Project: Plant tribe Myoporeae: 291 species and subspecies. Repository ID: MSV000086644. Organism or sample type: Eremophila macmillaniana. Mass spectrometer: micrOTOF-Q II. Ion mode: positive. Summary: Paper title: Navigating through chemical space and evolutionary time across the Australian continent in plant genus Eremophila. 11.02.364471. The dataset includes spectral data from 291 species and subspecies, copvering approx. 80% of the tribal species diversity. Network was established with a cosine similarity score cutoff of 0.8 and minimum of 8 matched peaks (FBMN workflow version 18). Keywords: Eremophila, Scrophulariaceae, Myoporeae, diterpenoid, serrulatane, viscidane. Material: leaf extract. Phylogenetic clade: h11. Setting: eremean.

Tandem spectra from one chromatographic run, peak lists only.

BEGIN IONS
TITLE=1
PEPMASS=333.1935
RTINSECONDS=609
95.085 10
119.085 13
129.070 9
137.094 16
147.080 100
165.090 19
173.130 9
269.187 9
271.203 12
287.199 56
288.203 12
289.215 18
299.200 12
317.205 12
END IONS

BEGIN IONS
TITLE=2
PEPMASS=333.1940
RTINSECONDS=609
119.084 8
129.070 8
137.095 8
145.100 8
147.081 73
165.093 8
269.189 9
271.208 8
287.201 100
288.203 20
289.212 17
299.203 7
315.196 9
317.214 8
END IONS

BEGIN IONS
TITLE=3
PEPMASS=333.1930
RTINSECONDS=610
119.086 6
129.069 4
137.097 5
145.062 4
147.081 26
159.115 4
165.092 9
269.190 7
287.201 100
288.203 21
289.212 13
297.180 4
299.199 4
315.195 9
END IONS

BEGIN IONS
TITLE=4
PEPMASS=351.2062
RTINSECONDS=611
85.027 39
95.083 15
107.084 15
163.075 100
164.082 28
231.173 14
287.204 17
289.216 27
303.206 22
304.199 15
331.191 15
332.193 18
333.208 14
349.199 24
END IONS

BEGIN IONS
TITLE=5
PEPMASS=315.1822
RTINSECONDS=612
69.035 7
91.055 7
119.083 8
129.072 8
147.082 31
157.101 9
159.115 10
169.099 8
171.119 7
218.126 13
241.152 8
269.185 12
287.201 100
288.197 36
END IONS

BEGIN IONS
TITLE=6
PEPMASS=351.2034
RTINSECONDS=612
85.028 43
95.083 16
139.075 30
159.118 16
163.074 100
164.080 20
175.111 17
231.169 18
287.200 28
289.213 24
303.193 26
315.195 28
333.205 23
349.198 22
END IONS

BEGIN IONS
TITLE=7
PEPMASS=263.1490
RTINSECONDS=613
79.053 34
81.069 39
93.070 82
105.070 55
107.048 100
107.086 39
109.062 30
121.101 35
123.080 33
131.084 52
133.065 40
143.085 27
161.062 83
189.056 34
END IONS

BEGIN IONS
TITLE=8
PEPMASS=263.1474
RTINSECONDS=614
69.070 24
79.055 34
83.086 31
91.054 33
93.070 80
105.069 59
107.050 100
119.086 28
123.080 26
131.085 40
133.066 48
135.082 25
161.060 75
189.058 37
END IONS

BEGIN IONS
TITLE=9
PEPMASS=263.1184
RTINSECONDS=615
79.055 25
81.070 21
91.054 22
93.070 66
105.069 47
107.049 100
119.086 24
121.100 20
131.085 24
133.064 24
161.059 68
171.122 18
189.055 37
199.108 19
END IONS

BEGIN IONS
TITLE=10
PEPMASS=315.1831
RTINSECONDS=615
95.049 17
105.068 7
143.085 7
147.080 19
159.120 8
161.094 7
199.110 8
213.129 8
213.158 14
218.125 13
269.189 13
271.204 12
287.200 100
288.203 21
END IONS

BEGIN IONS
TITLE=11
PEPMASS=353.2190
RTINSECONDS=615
95.049 45
177.126 23
213.164 40
229.196 22
231.174 42
247.204 17
271.205 100
272.210 17
275.199 19
289.216 69
290.218 16
299.202 16
317.213 70
318.214 16
END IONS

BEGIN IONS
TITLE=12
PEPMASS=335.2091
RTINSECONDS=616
95.049 40
107.085 13
119.086 14
159.117 15
177.127 19
213.163 28
229.195 17
231.174 27
271.205 55
272.208 13
287.200 100
288.203 58
289.213 31
317.211 31
END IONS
